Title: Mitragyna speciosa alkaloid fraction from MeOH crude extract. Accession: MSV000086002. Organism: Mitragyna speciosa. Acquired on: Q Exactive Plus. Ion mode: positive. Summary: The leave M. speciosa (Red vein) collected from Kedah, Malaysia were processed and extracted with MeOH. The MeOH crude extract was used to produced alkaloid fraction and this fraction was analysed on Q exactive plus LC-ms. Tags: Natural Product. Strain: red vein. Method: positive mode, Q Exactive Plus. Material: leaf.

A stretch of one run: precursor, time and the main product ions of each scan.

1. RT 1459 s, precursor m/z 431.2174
mz,intensity
174.0912,9
199.0863,5
201.1022,8
229.0970,100
230.1003,41
231.1027,5
283.1440,51
284.1472,12
431.2188,5

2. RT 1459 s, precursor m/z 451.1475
mz,intensity
125.0596,9
174.0918,8
201.1021,7
229.0971,100
230.0997,14
251.0792,10
267.1124,9
297.1594,29
420.1921,35
449.1667,7

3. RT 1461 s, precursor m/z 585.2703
mz,intensity
303.1495,6
305.1646,61
306.1678,20
346.1904,10
376.2020,34
377.2029,10
509.2541,55
510.2567,22
583.2333,11
585.2704,100

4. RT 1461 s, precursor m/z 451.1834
mz,intensity
174.0916,4
197.1072,6
229.0970,32
251.0783,4
251.1547,6
297.1596,14
379.2014,12
420.1918,36
421.1941,7
451.1838,100

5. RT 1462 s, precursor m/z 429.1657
mz,intensity
138.0911,4
174.0912,9
201.1021,8
229.0970,100
230.1003,18
283.1439,67

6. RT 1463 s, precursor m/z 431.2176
mz,intensity
174.0912,5
229.0969,33
230.1003,11
283.1439,100
284.1470,23
431.2211,10

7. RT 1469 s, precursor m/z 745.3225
mz,intensity
227.1169,7
281.1650,5
349.1178,46
350.1208,11
381.1815,6
397.2120,100
398.2149,27

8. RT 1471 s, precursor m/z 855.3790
mz,intensity
239.1174,28
240.1245,10
349.1548,23
365.1862,12
367.1640,15
381.1795,26
409.2126,31
837.3713,25
838.3709,17
855.3802,100

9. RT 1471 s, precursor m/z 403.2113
mz,intensity
233.1178,10
239.1176,15
240.1246,5
253.1346,15
254.1369,7
260.1409,7
318.1635,7
349.1536,5
387.1281,6
403.2112,100

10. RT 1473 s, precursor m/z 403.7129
mz,intensity
233.1179,20
239.1171,33
260.1409,14
318.1662,14
318.6672,13
349.1534,13
381.1832,12
384.1246,11
387.1324,10
403.7140,100

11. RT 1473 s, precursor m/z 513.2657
mz,intensity
111.0443,2
155.0700,7
173.0808,4
255.1204,15
256.1248,2
259.1537,3
281.1349,5
387.1326,4
511.2386,9
513.2670,100

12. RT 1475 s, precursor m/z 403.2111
mz,intensity
105.0699,8
233.1171,11
239.1175,20
240.1242,6
260.1413,7
318.1649,13
318.6665,6
349.1532,7
381.1798,6
403.2119,100
